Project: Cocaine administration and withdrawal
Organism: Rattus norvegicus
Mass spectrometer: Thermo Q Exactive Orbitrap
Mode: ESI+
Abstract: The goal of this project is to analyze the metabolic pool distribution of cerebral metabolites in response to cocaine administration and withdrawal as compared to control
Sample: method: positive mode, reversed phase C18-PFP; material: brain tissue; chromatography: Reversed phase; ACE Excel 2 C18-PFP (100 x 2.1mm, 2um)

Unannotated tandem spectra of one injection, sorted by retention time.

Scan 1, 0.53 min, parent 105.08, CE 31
87.13 100

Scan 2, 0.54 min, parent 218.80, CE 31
200.87 100
218.81 6

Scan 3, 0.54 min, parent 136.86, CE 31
118.00 100
119.06 21
109.20 11
107.99 10
95.11 9
92.97 8
81.22 7
117.23 7
100.16 5
116.05 4
94.22 3
128.09 2

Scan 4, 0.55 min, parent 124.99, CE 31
115.21 100
85.24 27
97.25 17
82.12 14
81.06 13
84.48 12
107.12 12
96.06 9
108.20 4
111.15 4
109.20 4
98.12 3
80.08 3
94.28 3
69.24 3
106.19 2
57.44 2
78.88 2

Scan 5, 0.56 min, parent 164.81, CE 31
145.97 100
147.00 49
121.05 29
118.08 27
132.00 26
136.07 18
137.05 17
117.02 15
133.28 10
122.00 9
123.18 8
119.08 8
165.06 8
134.08 7
131.38 6
135.09 5
120.06 5
148.09 4
107.24 4
105.11 4
116.27 3
108.21 3
109.19 3
155.03 3

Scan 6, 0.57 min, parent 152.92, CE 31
143.69 100
135.12 59
134.39 24
109.11 18
108.11 18
124.10 12
136.13 11
125.05 11
106.94 10
95.12 7
110.16 6
121.10 5
93.18 4
133.44 3
84.05 3
129.19 3
111.10 3
123.04 2
112.08 2
81.26 2
126.08 2

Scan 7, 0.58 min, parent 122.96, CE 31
104.97 100
95.16 69
81.16 49
57.29 27
79.07 27
101.13 13
103.17 7
94.26 7
96.12 7
123.28 7
100.31 5
67.24 4
107.17 4
110.20 4
63.05 3

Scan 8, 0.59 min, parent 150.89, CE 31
132.87 100
127.12 12
107.17 9
123.17 9
109.24 6
118.01 2

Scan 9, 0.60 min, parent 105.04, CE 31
87.16 100

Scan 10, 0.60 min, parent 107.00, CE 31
89.07 100
88.05 20
106.96 6

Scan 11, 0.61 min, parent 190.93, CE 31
122.96 100

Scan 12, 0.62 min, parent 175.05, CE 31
158.13 100
157.12 76
116.08 50
60.15 45
130.13 38
112.14 5
70.09 5
114.24 3

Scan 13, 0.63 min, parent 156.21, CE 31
110.10 100
111.09 4
95.10 2

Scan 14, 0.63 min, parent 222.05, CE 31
162.94 100
86.21 5

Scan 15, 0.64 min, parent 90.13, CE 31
72.05 100
61.83 2

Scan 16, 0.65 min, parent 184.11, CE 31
86.15 100
125.04 26
60.12 13
87.24 6
166.12 3
71.19 3

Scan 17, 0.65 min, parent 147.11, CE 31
130.04 100

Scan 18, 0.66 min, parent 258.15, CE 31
104.15 100

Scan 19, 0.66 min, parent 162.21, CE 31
103.10 100
60.13 90
102.20 29
85.19 6
104.17 4
61.26 2

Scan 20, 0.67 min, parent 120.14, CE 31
102.08 100
74.13 99

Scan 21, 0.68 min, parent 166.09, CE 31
75.10 100
149.04 72
74.11 33
147.98 9
131.03 6
56.22 5
102.04 4
119.92 3

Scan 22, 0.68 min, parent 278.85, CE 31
260.99 100
260.30 14
221.26 8
145.08 6
243.02 5
134.09 4
244.07 2
204.54 2

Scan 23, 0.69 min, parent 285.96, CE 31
268.03 100

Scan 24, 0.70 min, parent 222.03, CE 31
204.03 100
186.17 2

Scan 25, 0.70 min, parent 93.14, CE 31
75.19 100
57.15 9

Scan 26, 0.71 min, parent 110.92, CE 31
83.11 100
93.15 52
82.10 44
111.17 24
69.15 19
101.82 18
68.20 16
67.19 9
54.10 7
93.83 5
65.33 4
80.22 3
87.61 2

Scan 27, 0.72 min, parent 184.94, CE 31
93.07 100
86.16 4
75.15 3

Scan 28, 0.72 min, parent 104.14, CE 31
86.06 100
58.13 17

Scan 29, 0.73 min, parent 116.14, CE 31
70.10 100

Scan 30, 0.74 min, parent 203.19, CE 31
158.12 100
116.11 57
88.10 45
115.31 10
172.14 9
159.20 7
185.11 5
70.19 5
133.13 4
186.11 4
117.14 3
